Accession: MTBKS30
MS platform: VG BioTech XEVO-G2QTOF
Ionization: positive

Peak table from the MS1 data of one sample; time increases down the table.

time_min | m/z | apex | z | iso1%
11.03 | 469.261 | 1.2e2 | - | -
11.04 | 356.352 | 4.6e2 | - | -
11.04 | 609.285 | 4.1e2 | - | -
11.04 | 100.075 | 2.4e2 | - | -
11.04 | 169.084 | 1.5e2 | - | -
11.04 | 233.076 | 1.2e2 | - | -
11.04 | 299.260 | 1.1e2 | - | -
11.05 | 124.087 | 5.1e2 | - | -
11.05 | 140.106 | 2.3e2 | - | -
11.05 | 182.982 | 2.2e2 | - | -
11.05 | 279.091 | 1.9e2 | - | -
11.05 | 608.259 | 1.5e2 | - | -
11.05 | 371.248 | 1.2e2 | - | -
11.07 | 541.224 | 2.5e2 | - | -
11.07 | 611.296 | 1.5e2 | - | -
11.07 | 425.163 | 1.2e2 | - | -
11.09 | 146.980 | 5.1e2 | - | -
11.09 | 225.168 | 3.3e2 | - | -
11.09 | 365.175 | 1.5e2 | - | -
11.09 | 351.190 | 1.4e2 | - | -
11.10 | 254.155 | 2.8e2 | - | -
11.10 | 207.156 | 2.2e2 | - | -
11.10 | 170.098 | 1.8e2 | - | -
11.12 | 609.265 | 7.1e2 | 1 | 58
11.12 | 251.185 | 2.6e2 | - | -
11.12 | 187.128 | 2.2e2 | - | -
11.12 | 335.194 | 1.5e2 | - | -
11.15 | 235.180 | 4.3e2 | - | -
11.15 | 282.221 | 3.0e2 | - | -
11.15 | 153.141 | 2.7e2 | - | -
11.15 | 200.166 | 2.5e2 | - | -
11.15 | 59.059 | 2.2e2 | - | -
11.15 | 112.087 | 1.4e2 | - | -
11.15 | 309.208 | 1.3e2 | - | -
11.17 | 638.278 | 4.7e2 | - | -
11.17 | 225.162 | 3.1e2 | - | -
11.17 | 236.140 | 2.1e2 | - | -
11.17 | 608.261 | 1.9e2 | - | -
11.18 | 625.277 | 3.7e2 | - | -
11.18 | 608.271 | 2.2e2 | - | -
11.21 | 240.160 | 4.2e2 | - | -
11.21 | 283.268 | 2.6e2 | - | -
11.21 | 235.186 | 2.2e2 | - | -
11.21 | 279.089 | 1.7e2 | - | -
11.21 | 110.018 | 1.7e2 | - | -
11.21 | 354.405 | 1.7e2 | - | -
11.22 | 225.170 | 3.6e2 | - | -
11.22 | 200.129 | 3.0e2 | - | -
11.22 | 279.233 | 1.8e2 | - | -
11.22 | 621.263 | 1.3e2 | - | -
11.22 | 526.240 | 1.2e2 | - | -
11.24 | 202.180 | 4.0e2 | - | -
11.24 | 146.978 | 3.9e2 | - | -
11.24 | 429.304 | 2.1e2 | - | -
11.24 | 140.104 | 1.8e2 | - | -
11.24 | 385.274 | 1.6e2 | - | -
11.24 | 297.242 | 1.4e2 | - | -
11.24 | 267.270 | 1.3e2 | - | -
11.24 | 347.311 | 1.1e2 | - | -
11.25 | 469.260 | 1.2e2 | - | -
11.28 | 184.132 | 4.2e2 | - | -
11.28 | 130.159 | 4.1e2 | - | -
11.28 | 289.141 | 3.0e2 | - | -
11.28 | 251.183 | 1.2e2 | - | -
11.28 | 431.182 | 1.1e2 | - | -
11.29 | 335.195 | 3.1e2 | - | -
11.29 | 184.982 | 2.0e2 | - | -
11.29 | 525.244 | 1.7e2 | - | -
11.29 | 425.155 | 1.5e2 | - | -
11.29 | 281.244 | 1.3e2 | - | -
11.31 | 423.299 | 3.0e2 | - | -
11.31 | 187.126 | 2.8e2 | - | -
11.31 | 140.107 | 2.3e2 | - | -
11.31 | 182.189 | 1.2e2 | - | -
11.32 | 143.126 | 6.6e2 | - | -
11.32 | 623.282 | 4.9e2 | - | -
11.32 | 142.097 | 2.6e2 | - | -
11.32 | 622.284 | 2.6e2 | - | -
11.32 | 235.135 | 2.3e2 | - | -
11.32 | 100.078 | 2.0e2 | - | -
11.32 | 293.212 | 1.5e2 | - | -
11.32 | 189.955 | 1.4e2 | - | -
11.32 | 240.166 | 1.3e2 | - | -
11.32 | 148.935 | 1.2e2 | - | -
11.33 | 170.094 | 1.8e2 | - | -
11.34 | 200.128 | 4.0e2 | - | -
11.34 | 129.108 | 2.0e2 | - | -
11.34 | 399.185 | 1.8e2 | - | -
11.34 | 283.262 | 1.3e2 | - | -
11.34 | 295.225 | 1.2e2 | - | -
11.34 | 385.345 | 1.2e2 | - | -
11.36 | 525.224 | 6.9e2 | 1 | 43
11.36 | 226.181 | 2.5e2 | - | -
11.36 | 70.065 | 1.6e2 | - | -
11.37 | 254.148 | 2.8e2 | - | -
11.37 | 351.197 | 2.2e2 | - | -
11.37 | 279.092 | 2.1e2 | - | -
11.37 | 399.200 | 1.9e2 | - | -
11.37 | 353.209 | 1.6e2 | - | -
11.37 | 207.162 | 1.4e2 | - | -
11.37 | 611.181 | 1.2e2 | - | -
11.38 | 631.112 | 1.6e2 | - | -
11.38 | 525.204 | 1.2e2 | - | -
11.41 | 647.254 | 7.3e2 | - | -
11.41 | 651.281 | 2.3e2 | - | -
11.41 | 610.190 | 1.7e2 | - | -
11.41 | 351.180 | 1.4e2 | - | -
11.43 | 381.171 | 1.3e2 | - | -
11.44 | 422.298 | 1.8e2 | - | -
11.44 | 234.962 | 1.5e2 | - | -
11.44 | 102.093 | 1.2e2 | - | -
11.45 | 349.176 | 3.9e2 | - | -
11.45 | 103.956 | 1.5e2 | - | -
11.45 | 112.086 | 1.5e2 | - | -
11.45 | 413.170 | 1.2e2 | - | -
11.45 | 631.130 | 1.2e2 | - | -
11.47 | 129.111 | 2.1e2 | - | -
11.47 | 184.985 | 2.0e2 | - | -
11.47 | 170.099 | 1.5e2 | - | -
11.48 | 167.033 | 3.2e2 | - | -
11.50 | 897.592 | 7.0e2 | 1 | 65
11.50 | 941.619 | 3.4e2 | 1 | 83
11.50 | 279.158 | 2.3e2 | - | -
11.50 | 430.260 | 2.3e2 | - | -
11.50 | 534.325 | 2.1e2 | - | -
11.51 | 985.636 | 3.3e2 | - | -
11.51 | 512.300 | 3.2e2 | 2 | 39
11.51 | 289.149 | 2.9e2 | - | -
11.51 | 942.607 | 2.7e2 | - | -
11.51 | 541.215 | 2.4e2 | - | -
11.51 | 207.161 | 1.8e2 | - | -
11.51 | 136.021 | 1.6e2 | - | -
11.51 | 347.184 | 1.5e2 | - | -
11.51 | 235.137 | 1.1e2 | - | -
11.55 | 490.292 | 4.4e2 | 2 | 55
11.55 | 289.138 | 3.5e2 | - | -
11.55 | 480.328 | 1.4e2 | - | -
11.55 | 832.621 | 1.4e2 | - | -
11.56 | 809.535 | 7.6e2 | 1 | 36
11.56 | 854.566 | 3.8e2 | 1 | 64
11.56 | 468.790 | 2.0e2 | - | -
11.56 | 700.543 | 1.8e2 | - | -
11.56 | 102.075 | 1.8e2 | - | -
11.56 | 491.288 | 1.6e2 | - | -
11.56 | 353.214 | 1.3e2 | - | -
11.56 | 129.064 | 1.2e2 | - | -
11.56 | 158.157 | 1.2e2 | - | -
11.57 | 853.575 | 6.7e2 | - | -
11.57 | 897.569 | 4.5e2 | - | -
11.57 | 146.978 | 4.0e2 | - | -
11.57 | 468.287 | 2.1e2 | - | -
11.57 | 479.836 | 1.2e2 | - | -
11.58 | 853.548 | 4.5e2 | - | -
11.58 | 612.509 | 2.5e2 | - | -
11.58 | 200.162 | 2.4e2 | - | -
11.58 | 767.511 | 2.2e2 | - | -
11.58 | 898.618 | 1.7e2 | - | -
11.59 | 589.432 | 3.0e2 | - | -
11.59 | 234.963 | 2.4e2 | - | -
11.59 | 231.099 | 2.4e2 | - | -
11.59 | 240.157 | 2.2e2 | - | -
11.59 | 613.514 | 2.0e2 | - | -
11.59 | 365.176 | 2.0e2 | - | -
11.60 | 569.491 | 1.1e2 | - | -
11.61 | 501.353 | 7.3e2 | 1 | 41
11.61 | 413.301 | 5.3e2 | - | -
11.61 | 143.124 | 4.6e2 | - | -
11.61 | 464.436 | 1.2e2 | - | -
11.62 | 633.428 | 3.9e2 | - | -
11.62 | 354.412 | 2.8e2 | - | -
11.62 | 140.107 | 2.6e2 | - | -
11.62 | 700.565 | 2.6e2 | - | -
11.62 | 351.185 | 2.6e2 | - | -
11.62 | 170.095 | 2.3e2 | - | -
11.62 | 413.315 | 1.9e2 | - | -
11.63 | 810.540 | 2.7e2 | - | -
11.63 | 524.449 | 2.3e2 | - | -
11.63 | 231.095 | 1.9e2 | - | -
11.63 | 70.066 | 1.6e2 | - | -
11.63 | 136.024 | 1.5e2 | - | -
11.63 | 508.465 | 1.4e2 | - | -
11.64 | 349.178 | 4.4e2 | 1 | 20
11.64 | 122.926 | 2.2e2 | - | -
11.64 | 502.361 | 2.0e2 | - | -
11.64 | 546.400 | 1.4e2 | - | -
11.67 | 289.140 | 4.3e2 | - | -
11.67 | 231.099 | 2.8e2 | - | -
11.67 | 490.289 | 2.7e2 | - | -
11.67 | 526.225 | 1.8e2 | - | -
11.67 | 102.091 | 1.8e2 | - | -
11.67 | 413.170 | 1.8e2 | - | -
11.67 | 351.203 | 1.8e2 | - | -
11.67 | 854.581 | 1.5e2 | - | -
11.68 | 765.519 | 3.5e2 | - | -
11.68 | 226.181 | 1.6e2 | - | -
11.68 | 112.085 | 1.5e2 | - | -
11.68 | 568.471 | 1.1e2 | - | -
11.69 | 853.546 | 1.9e2 | - | -
11.69 | 853.577 | 1.5e2 | - | -
11.70 | 700.554 | 1.1e2 | - | -
